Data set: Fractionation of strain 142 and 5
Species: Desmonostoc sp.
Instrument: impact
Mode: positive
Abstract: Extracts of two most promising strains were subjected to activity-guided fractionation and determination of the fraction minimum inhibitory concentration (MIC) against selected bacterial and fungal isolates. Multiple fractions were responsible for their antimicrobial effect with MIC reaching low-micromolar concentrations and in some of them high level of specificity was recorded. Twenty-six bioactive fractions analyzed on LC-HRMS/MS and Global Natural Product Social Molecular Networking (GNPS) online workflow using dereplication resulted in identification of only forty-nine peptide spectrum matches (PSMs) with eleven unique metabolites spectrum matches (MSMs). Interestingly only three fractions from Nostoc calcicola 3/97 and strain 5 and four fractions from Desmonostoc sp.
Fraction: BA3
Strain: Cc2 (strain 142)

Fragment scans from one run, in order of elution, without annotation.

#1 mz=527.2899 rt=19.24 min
m/z	height
527.291	1.000
351.257	0.107
352.260	0.025
199.025	0.005

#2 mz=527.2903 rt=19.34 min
m/z	height
527.290	1.000
351.257	0.111
352.262	0.023
199.024	0.008

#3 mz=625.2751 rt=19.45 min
m/z	height
625.275	1.000
607.264	0.134
608.265	0.056
575.233	0.018
547.245	0.015
623.415	0.012
579.263	0.010
606.256	0.010
609.268	0.010
589.250	0.008
529.223	0.007

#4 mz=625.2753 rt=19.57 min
m/z	height
625.275	1.000
607.264	0.217
608.265	0.084
575.237	0.026
623.413	0.022
609.270	0.018
547.251	0.015
606.248	0.015
589.259	0.014
548.246	0.012

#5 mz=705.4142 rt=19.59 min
m/z	height
705.413	1.000

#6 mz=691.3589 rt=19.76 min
m/z	height
691.359	1.000
529.303	0.173
184.076	0.092
689.443	0.051

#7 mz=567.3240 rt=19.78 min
m/z	height
567.323	1.000
368.360	0.099
565.392	0.043

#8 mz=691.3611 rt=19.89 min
m/z	height
691.361	1.000
529.307	0.123
184.076	0.067
530.321	0.039

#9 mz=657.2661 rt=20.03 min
m/z	height
657.265	1.000
639.254	0.230
570.257	0.176
598.255	0.086
640.254	0.067
613.265	0.066
597.237	0.066
553.250	0.065
571.263	0.039
554.256	0.034
655.419	0.029

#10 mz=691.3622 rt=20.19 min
m/z	height
691.362	1.000
184.076	0.092
529.302	0.080
689.458	0.051

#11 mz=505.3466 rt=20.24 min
m/z	height
505.342	1.000
503.323	0.042

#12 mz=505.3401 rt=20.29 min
m/z	height
505.342	1.000
503.336	0.054

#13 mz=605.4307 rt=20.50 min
m/z	height
605.429	1.000
603.416	0.243

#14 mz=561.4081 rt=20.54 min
m/z	height
561.406	1.000
559.344	0.037

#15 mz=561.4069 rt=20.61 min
m/z	height
561.404	1.000

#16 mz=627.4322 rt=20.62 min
m/z	height
627.431	1.000
351.221	0.349
317.214	0.331
333.211	0.266
625.233	0.181
352.225	0.111
625.420	0.107
331.194	0.065
318.218	0.060
609.408	0.052
332.196	0.051

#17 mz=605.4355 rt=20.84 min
m/z	height
605.433	1.000
603.419	0.345

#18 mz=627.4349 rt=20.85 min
m/z	height
627.432	1.000
333.207	0.286
351.220	0.226
609.241	0.223
317.215	0.217
540.245	0.198
625.275	0.195
568.241	0.153
567.234	0.150
541.247	0.142
625.418	0.140
331.192	0.131
609.423	0.104
523.243	0.093
494.208	0.088
583.271	0.085
352.224	0.082

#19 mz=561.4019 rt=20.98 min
m/z	height
561.404	1.000
561.324	0.028

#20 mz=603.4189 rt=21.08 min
m/z	height
603.418	1.000
351.221	0.044

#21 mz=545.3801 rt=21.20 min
m/z	height
545.373	1.000

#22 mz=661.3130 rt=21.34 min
m/z	height
661.312	1.000
605.246	0.012

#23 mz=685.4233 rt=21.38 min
m/z	height
685.421	1.000
639.328	0.272
640.346	0.074

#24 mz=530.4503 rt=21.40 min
m/z	height
530.450	1.000
236.152	0.355
512.442	0.055

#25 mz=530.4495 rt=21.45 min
m/z	height
530.450	1.000
236.152	0.388
512.438	0.137

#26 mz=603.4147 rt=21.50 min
m/z	height
603.418	1.000
601.449	0.159
331.190	0.057

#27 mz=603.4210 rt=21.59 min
m/z	height
603.418	1.000
601.452	0.155
333.217	0.055
331.200	0.037

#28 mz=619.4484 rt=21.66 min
m/z	height
619.445	1.000

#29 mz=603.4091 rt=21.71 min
m/z	height
603.415	1.000
601.456	0.169
601.414	0.096

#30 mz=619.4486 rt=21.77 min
m/z	height
619.447	1.000

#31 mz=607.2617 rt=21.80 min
m/z	height
607.263	1.000
605.432	0.161
549.279	0.159
550.281	0.043
579.271	0.035
317.209	0.026

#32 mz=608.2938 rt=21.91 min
m/z	height
608.292	1.000
549.281	0.260
550.282	0.094
333.205	0.050
606.402	0.038

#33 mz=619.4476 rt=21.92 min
m/z	height
619.448	1.000
617.412	0.044

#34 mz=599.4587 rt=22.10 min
m/z	height
599.458	1.000
117.091	0.047

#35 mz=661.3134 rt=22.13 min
m/z	height
661.458	1.000
661.313	0.406
660.500	0.033

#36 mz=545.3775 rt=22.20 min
m/z	height
545.373	1.000

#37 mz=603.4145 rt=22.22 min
m/z	height
603.417	1.000
601.452	0.067

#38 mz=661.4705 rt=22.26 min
m/z	height
661.459	1.000
660.477	0.056
661.306	0.041

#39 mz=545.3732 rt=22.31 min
m/z	height
545.373	1.000

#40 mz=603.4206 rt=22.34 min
m/z	height
603.417	1.000
601.449	0.036

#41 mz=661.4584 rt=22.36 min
m/z	height
661.458	1.000
659.299	0.456
659.455	0.050

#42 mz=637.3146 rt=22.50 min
m/z	height
581.251	1.000
637.315	0.808
582.254	0.314
525.188	0.136
393.092	0.050
583.258	0.044
526.193	0.032

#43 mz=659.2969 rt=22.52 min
m/z	height
659.298	1.000
117.090	0.009

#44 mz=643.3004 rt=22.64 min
m/z	height
643.302	1.000
641.448	0.197

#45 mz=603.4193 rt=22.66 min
m/z	height
603.417	1.000
601.451	0.027

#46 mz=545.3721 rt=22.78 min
m/z	height
545.375	1.000
543.356	0.022

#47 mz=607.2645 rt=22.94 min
m/z	height
607.264	1.000
605.416	0.162
547.241	0.107
548.253	0.047

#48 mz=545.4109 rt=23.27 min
m/z	height
545.376	1.000
545.407	0.986
544.365	0.016

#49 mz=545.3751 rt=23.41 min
m/z	height
545.409	1.000
545.379	0.676
544.359	0.011

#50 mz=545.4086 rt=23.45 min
m/z	height
545.408	1.000
545.377	0.689

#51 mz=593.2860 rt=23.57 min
m/z	height
593.288	1.000
591.406	0.147

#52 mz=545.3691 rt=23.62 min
m/z	height
545.374	1.000
543.359	0.014

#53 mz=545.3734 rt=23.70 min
m/z	height
545.374	1.000
543.371	0.011

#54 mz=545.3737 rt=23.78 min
m/z	height
545.375	1.000
543.362	0.017

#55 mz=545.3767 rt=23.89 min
m/z	height
545.374	1.000
543.387	0.014

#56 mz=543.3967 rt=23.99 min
m/z	height
543.395	1.000

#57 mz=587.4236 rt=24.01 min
m/z	height
587.423	1.000
117.092	0.049

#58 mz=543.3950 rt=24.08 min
m/z	height
543.394	1.000
101.061	0.033

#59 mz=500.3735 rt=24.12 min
m/z	height
500.370	1.000
117.094	0.255
175.136	0.211

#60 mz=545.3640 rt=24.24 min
m/z	height
545.374	1.000
544.386	0.014

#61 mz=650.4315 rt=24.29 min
m/z	height
650.430	1.000
649.428	0.029

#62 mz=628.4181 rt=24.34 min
m/z	height
628.418	1.000

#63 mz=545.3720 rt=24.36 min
m/z	height
545.375	1.000
543.399	0.017
